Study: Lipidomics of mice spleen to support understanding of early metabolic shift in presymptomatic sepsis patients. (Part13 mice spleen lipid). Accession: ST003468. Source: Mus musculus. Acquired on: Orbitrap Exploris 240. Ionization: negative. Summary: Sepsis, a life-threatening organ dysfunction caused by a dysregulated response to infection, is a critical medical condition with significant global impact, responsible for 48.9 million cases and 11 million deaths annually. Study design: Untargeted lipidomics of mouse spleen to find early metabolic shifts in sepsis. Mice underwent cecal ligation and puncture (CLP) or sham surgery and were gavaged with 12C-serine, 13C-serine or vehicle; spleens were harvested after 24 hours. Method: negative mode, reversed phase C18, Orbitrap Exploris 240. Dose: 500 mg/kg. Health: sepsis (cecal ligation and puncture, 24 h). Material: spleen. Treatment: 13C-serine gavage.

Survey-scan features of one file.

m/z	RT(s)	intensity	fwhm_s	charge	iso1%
538.061	45	7.2e5	3	-	-
315.058	45	6.8e5	3	1	19
381.986	45	5.8e5	5	-	-
226.007	45	5.5e5	4	-	-
540.059	45	4.0e5	3	-	-
487.113	45	3.6e5	4	1	41
269.131	45	3.2e5	3	-	-
351.034	45	3.1e5	5	-	-
373.045	45	2.9e5	4	1	38
476.011	45	2.6e5	3	-	-
351.217	45	2.0e5	6	-	-
421.226	45	1.9e5	5	-	-
529.166	45	1.7e5	2	-	-
378.950	45	1.7e5	3	-	-
395.005	45	1.7e5	3	-	-
201.071	45	1.6e5	8	-	-
353.013	45	1.5e5	3	-	-
405.011	46	9.9e5	5	1	21
530.042	46	9.3e5	5	1	31
240.059	46	7.0e5	4	-	-
203.087	46	6.9e5	7	-	-
241.056	46	6.9e5	3	-	-
338.984	46	5.9e5	5	-	-
339.074	46	4.9e5	3	-	-
339.056	46	4.8e5	4	-	-
227.005	46	4.2e5	4	-	-
384.949	46	2.4e5	3	-	-
203.074	46	2.1e5	7	-	-
227.496	46	1.5e5	5	-	-
404.150	46	1.5e5	3	-	-
321.982	46	9.8e5	5	1	32
608.036	46	9.7e5	5	1	52
423.936	46	7.8e5	5	1	25
449.951	46	6.5e5	3	1	23
371.041	46	3.9e5	6	1	19
459.980	46	2.8e5	4	-	-
375.024	46	2.1e5	5	-	-
398.036	46	2.0e5	5	-	-
429.050	46	1.6e5	5	-	-
670.251	46	1.6e5	4	-	-
330.953	46	1.6e5	5	-	-
310.870	46	1.6e5	19	-	-
265.148	47	8.1e5	3	-	-
327.034	47	6.3e5	5	1	17
399.035	47	6.1e5	7	1	21
261.115	47	4.0e5	3	-	-
328.955	47	3.8e5	5	-	-
451.969	47	3.1e5	5	-	-
365.089	47	2.4e5	5	-	-
456.991	47	1.9e5	5	-	-
444.987	47	1.6e5	5	-	-
369.080	47	1.5e5	4	-	-
382.987	47	1.5e5	5	-	-
371.958	48	8.1e5	6	-	-
297.153	48	6.1e5	5	-	-
396.959	48	5.7e5	5	1	23
367.918	48	5.5e5	6	1	23
377.946	48	4.9e5	5	-	-
386.931	48	2.9e5	6	-	-
461.019	48	2.3e5	8	-	-
423.015	48	2.0e5	5	-	-
361.929	48	2.1e5	6	-	-
549.090	49	1.3e6	3	1	46
568.015	49	1.3e6	3	1	47
581.042	49	3.3e5	3	-	-
593.096	49	1.6e5	3	-	-
371.066	50	8.8e5	5	1	32
399.901	50	7.9e5	4	1	29
429.987	50	7.7e5	3	1	25
415.086	50	6.9e5	3	1	16
603.991	50	6.6e5	3	1	44
451.016	50	6.4e5	3	1	25
285.065	50	4.9e5	3	-	-
417.046	50	4.1e5	3	-	-
413.923	50	3.9e5	4	1	24
283.066	50	3.5e5	3	-	-
612.023	50	3.1e5	3	-	-
391.963	50	3.0e5	3	-	-
469.941	50	3.0e5	4	-	-
401.992	50	2.9e5	4	-	-
469.022	50	2.8e5	3	-	-
607.986	50	2.4e5	3	-	-
622.051	50	2.3e5	3	-	-
407.932	50	2.3e5	5	-	-
445.041	50	2.2e5	3	-	-
367.988	50	2.2e5	4	-	-
417.961	50	2.1e5	6	-	-
434.011	50	2.0e5	3	-	-
565.012	50	1.5e5	6	-	-
401.898	50	8.8e5	4	1	19
682.055	50	3.0e5	5	1	65
471.938	50	1.5e5	3	-	-
393.961	50	1.5e5	3	-	-
487.993	51	7.0e5	7	1	39
511.162	51	4.9e5	3	-	-
530.087	51	4.7e5	3	-	-
414.995	51	2.8e5	3	-	-
459.912	51	2.5e5	3	1	35
346.054	51	1.8e5	3	-	-
317.101	52	1.3e6	4	1	16
477.964	52	1.1e6	7	1	34
325.996	52	5.2e5	3	-	-
336.025	52	4.0e5	3	-	-
327.993	52	3.5e5	3	-	-
494.109	52	1.7e5	3	-	-
642.033	52	6.1e5	3	1	53
309.174	52	2.2e5	4	-	-
335.223	52	1.7e5	5	-	-
604.106	52	1.7e5	3	-	-
652.062	53	1.3e6	3	1	53
299.026	53	1.0e6	5	1	17
311.169	53	1.0e6	5	1	16
623.108	53	6.3e5	3	1	41
497.954	53	6.1e5	5	1	26
568.129	53	4.1e5	3	1	40
456.005	53	3.9e5	5	1	29
756.073	53	2.6e5	2	-	-
472.055	53	2.2e5	3	-	-
279.196	53	2.0e5	3	-	-
585.181	53	1.5e5	3	-	-
441.937	53	9.7e5	4	1	25
388.155	53	9.4e5	4	1	35
313.078	53	7.7e5	4	1	21
445.976	53	7.7e5	5	1	29
470.978	53	7.2e5	5	1	32
606.057	53	6.9e5	4	1	49
451.966	53	6.8e5	5	1	27
507.983	53	5.5e5	4	1	33
460.949	53	5.0e5	5	1	26
396.001	53	4.5e5	3	1	22
473.054	53	4.5e5	4	1	43
479.029	53	3.8e5	4	1	32
697.128	53	3.1e5	3	-	-
651.122	53	3.1e5	3	-	-
525.988	53	2.9e5	6	1	44
716.052	53	2.9e5	3	-	-
678.081	53	2.7e5	3	1	61
401.052	53	2.5e5	4	1	37
445.060	53	2.3e5	5	1	39
433.042	53	2.2e5	5	-	-
652.121	53	2.2e5	3	-	-
515.960	53	1.9e5	3	-	-
718.050	53	1.9e5	3	-	-
421.226	53	1.8e5	4	-	-
497.034	54	2.5e5	4	1	40
353.200	54	1.9e5	3	-	-
666.060	55	9.5e5	3	1	59
637.106	55	1.5e5	3	-	-
443.985	55	1.3e6	3	1	31
423.927	55	1.2e6	3	1	25
210.012	55	2.3e5	3	-	-
427.921	55	2.1e5	3	-	-
431.961	55	2.0e5	3	-	-
211.010	55	1.9e5	3	-	-
456.963	55	1.5e5	4	-	-
207.837	57	2.8e5	14	-	-
473.073	57	2.2e5	5	1	31
224.027	58	3.8e5	5	-	-
225.025	58	2.5e5	5	-	-
293.179	58	2.4e5	3	-	-
325.184	59	8.2e5	7	1	21
612.330	60	1.4e6	4	1	37
501.099	60	2.7e5	5	1	40
553.981	61	3.0e5	5	1	40
538.314	61	2.1e5	7	-	-
489.050	61	9.9e5	4	1	32
507.975	61	5.3e5	3	-	-
551.983	61	4.2e5	6	-	-
359.083	61	3.1e5	6	1	31
474.998	61	2.2e5	5	1	44
519.006	61	2.2e5	5	1	42
499.944	61	2.0e5	3	1	31
217.866	61	1.6e5	9	-	-
219.845	62	4.4e5	10	-	-
562.012	62	4.0e5	6	1	45
518.003	62	2.7e5	4	-	-
295.228	63	2.3e5	5	-	-
565.012	63	1.7e5	5	-	-
475.053	63	1.6e5	5	-	-
517.935	63	7.8e5	3	-	-
533.997	63	7.3e5	3	1	32
343.227	63	6.3e5	4	1	22
573.032	63	2.7e5	3	-	-
536.946	63	2.4e5	3	-	-
477.050	63	2.3e5	4	-	-
656.318	63	2.2e5	4	-	-
718.289	63	1.9e5	4	-	-
425.053	64	8.8e5	3	1	42
870.046	64	4.4e5	3	-	-
869.049	64	4.1e5	3	-	-
801.139	64	3.3e5	3	-	-
754.093	64	3.3e5	3	1	54
452.071	64	1.8e5	3	-	-
845.164	65	1.0e6	3	1	63
571.973	65	9.6e5	5	1	49
864.089	65	8.7e5	3	1	76
582.002	65	7.7e5	5	1	46
530.023	65	6.9e5	4	1	26
203.087	65	6.8e5	5	-	-
544.997	65	5.0e5	5	1	41
534.969	65	4.5e5	5	-	-
470.020	65	4.3e5	4	-	-
475.071	65	4.2e5	4	1	35
802.139	65	2.8e5	3	-	-
571.053	65	2.8e5	5	1	49
548.074	65	2.8e5	5	-	-
471.020	65	2.2e5	3	-	-
516.024	65	2.2e5	3	-	-
203.074	65	2.0e5	5	-	-
632.318	65	1.9e5	5	-	-
201.071	65	1.6e5	6	-	-
694.287	65	1.6e5	3	-	-
547.939	65	1.5e5	5	-	-
552.273	65	1.4e6	3	1	37
515.957	65	1.1e6	5	1	24
507.938	65	7.3e5	5	1	34
519.995	65	7.3e5	5	1	39
553.048	65	6.7e5	4	1	48
814.060	65	5.6e5	3	1	78
547.073	65	4.7e5	5	-	-
339.200	65	3.9e5	8	1	23
517.969	65	3.7e5	4	-	-
519.078	65	3.7e5	5	-	-
826.116	65	3.4e5	4	1	73
509.968	65	3.0e5	9	1	31
497.910	65	3.0e5	5	1	39
614.346	65	2.8e5	3	-	-
784.993	65	2.7e5	3	-	-
546.074	65	2.2e5	5	-	-
536.967	65	1.9e5	5	-	-
538.981	65	1.5e5	4	-	-
600.007	66	2.8e5	5	1	57
549.010	66	2.1e5	5	-	-
624.049	66	1.5e5	3	-	-
568.266	66	1.5e5	3	-	-
760.243	66	1.5e5	3	-	-
419.050	66	1.8e5	5	-	-
589.978	66	1.5e5	5	-	-
476.278	68	3.0e5	3	1	23
526.294	68	2.7e5	3	1	30
533.058	68	5.6e5	7	1	41
551.983	68	4.6e5	7	1	41
562.012	68	3.7e5	5	1	33
215.868	69	2.6e5	19	-	-
205.840	70	3.0e5	17	-	-
609.038	70	3.6e5	4	1	44
590.346	70	1.9e5	3	1	34
554.288	71	2.3e5	3	1	30
207.837	72	3.2e5	15	-	-
217.866	72	1.6e5	16	-	-
297.047	73	2.7e5	5	1	26
341.049	74	2.8e5	19	-	-
626.002	74	2.2e5	7	1	59
549.053	74	2.8e5	4	1	40
607.077	74	2.6e5	7	1	59
636.031	74	2.0e5	5	1	55
257.819	75	1.6e5	18	-	-
518.004	76	9.6e5	4	1	36
497.946	76	8.8e5	4	1	37
283.031	76	5.8e5	3	-	-
501.941	76	2.2e5	4	1	26
219.845	78	6.2e5	17	-	-
473.282	78	6.0e5	4	1	33
221.842	78	4.0e5	18	-	-
255.822	78	1.7e5	15	-	-
616.362	78	3.2e5	4	1	30
347.259	79	3.1e5	5	1	22
567.350	80	3.3e5	4	-	-
256.955	80	7.4e5	19	-	-
512.963	80	4.5e5	6	-	-
204.974	80	1.9e5	16	-	-
587.960	81	1.4e6	4	1	44
562.012	81	1.3e6	4	1	41
579.063	81	1.2e6	4	1	42
499.072	81	8.8e5	4	1	36
417.135	81	6.5e5	4	1	27
597.989	81	6.4e5	3	1	34
563.069	81	6.4e5	4	1	38
591.954	81	4.0e5	4	1	41
493.242	81	3.7e5	20	1	29
608.318	81	3.5e5	5	1	34
426.030	81	3.0e5	4	1	24
581.996	81	3.0e5	4	1	45
980.109	81	2.7e5	3	1	89
904.110	81	2.6e5	3	-	-
436.060	81	2.6e5	4	1	28
551.070	81	2.5e5	3	1	52
905.111	81	2.4e5	3	1	89
571.971	81	2.2e5	5	1	50
549.988	81	1.9e5	4	-	-
507.061	81	1.8e5	5	-	-
480.309	81	1.8e5	5	-	-
818.179	81	1.7e5	3	-	-
210.950	82	9.2e5	31	-	-
670.288	82	3.7e5	4	1	32
525.985	82	3.2e5	5	1	34
299.002	82	2.5e5	20	-	-
207.976	82	1.9e5	17	-	-
828.113	82	1.6e5	5	1	60
544.997	82	1.6e5	5	1	43
534.968	82	1.5e5	5	-	-
511.962	82	1.2e6	6	-	-
513.959	82	1.1e6	6	1	35
528.309	82	5.0e5	3	1	30
519.996	82	2.3e5	6	1	30
581.958	83	1.1e6	3	1	40
591.986	83	5.7e5	2	1	43
571.929	83	4.7e5	3	-	-
573.926	83	3.9e5	3	-	-
549.016	83	2.2e5	4	1	42
575.924	83	1.5e5	3	-	-
225.008	84	6.4e5	4	-	-
298.047	84	4.4e5	7	-	-
903.132	84	4.1e5	3	-	-
299.043	84	3.3e5	7	-	-
620.017	84	2.0e5	7	-	-
688.039	84	1.9e5	6	-	-
201.071	84	1.8e5	5	-	-
621.013	84	1.6e5	7	-	-
452.278	85	1.3e6	3	1	32
627.067	85	1.1e6	5	1	51
447.064	85	8.5e5	4	1	45
594.014	85	8.2e5	6	-	-
608.988	85	6.0e5	6	1	53
974.154	85	5.1e5	4	1	61
674.025	85	3.1e5	6	-	-
640.017	85	2.6e5	5	-	-
623.091	85	2.3e5	3	-	-
1438.270	85	2.2e5	3	1	105
623.029	85	1.9e5	6	-	-
1036.134	85	1.8e5	6	-	-
641.377	85	1.8e5	5	-	-
227.495	85	1.7e5	4	-	-
509.100	86	1.3e6	3	1	34
241.056	86	1.2e6	3	-	-
645.992	86	1.2e6	6	1	46
225.025	86	1.2e6	4	-	-
566.346	86	1.1e6	5	-	-
497.092	86	9.4e5	4	1	47
203.087	86	7.3e5	5	-	-
656.021	86	6.7e5	6	1	56
487.112	86	6.1e5	4	1	39
507.121	86	5.2e5	3	1	29
549.090	86	5.1e5	5	1	51
593.096	86	4.9e5	6	1	40
604.043	86	4.4e5	6	1	46
590.041	86	4.3e5	5	1	61
544.038	86	3.9e5	4	1	41
620.093	86	3.3e5	6	-	-
445.084	86	3.3e5	3	-	-
419.050	86	3.1e5	2	-	-
203.074	86	2.8e5	5	-	-
491.090	86	2.5e5	3	-	-
572.384	86	2.1e5	5	-	-
1021.158	86	1.9e5	4	-	-
534.119	86	1.8e5	3	-	-
433.102	86	1.7e5	6	-	-
551.012	86	1.5e5	5	-	-
533.118	86	1.5e5	3	-	-
581.060	86	6.2e5	5	-	-
526.091	86	3.3e5	3	-	-
294.885	86	1.6e5	6	-	-
621.092	87	7.2e5	6	1	48
675.026	87	1.7e5	3	-	-
610.036	87	1.6e5	6	-	-
583.985	88	5.1e5	6	1	37
556.304	88	4.8e5	3	-	-
645.073	88	4.4e5	6	1	51
625.953	88	4.1e5	6	1	36
595.015	88	3.4e5	6	-	-
663.997	88	2.4e5	6	-	-
1010.132	88	2.2e5	5	-	-
1022.153	88	2.0e5	4	-	-
629.988	88	2.0e5	5	1	54
626.002	88	1.7e5	6	-	-
665.995	88	1.5e5	6	-	-
621.957	88	7.2e5	6	1	35
610.985	88	4.9e5	6	1	33
619.016	88	4.7e5	7	-	-
485.338	89	7.8e5	3	1	25
678.978	89	1.5e6	3	1	23
478.294	89	7.6e5	4	1	29
677.981	89	3.5e5	3	-	-
426.103	91	1.1e6	3	1	21
462.080	91	6.6e5	3	1	20
225.008	91	3.5e5	3	-	-
466.074	91	2.0e5	4	-	-
417.207	91	1.8e5	3	-	-
563.033	91	1.2e6	5	1	40
581.958	91	7.3e5	5	1	43
591.987	91	3.6e5	3	1	47
637.052	91	3.6e5	4	1	46
655.976	91	2.2e5	3	1	46
609.059	93	3.7e5	3	-	-
627.981	93	2.6e5	3	1	62
571.929	93	2.4e5	5	1	46
610.060	93	2.4e5	3	1	56
653.086	93	1.5e5	6	1	59
663.958	94	3.2e5	5	1	49
449.043	94	2.6e5	5	1	37
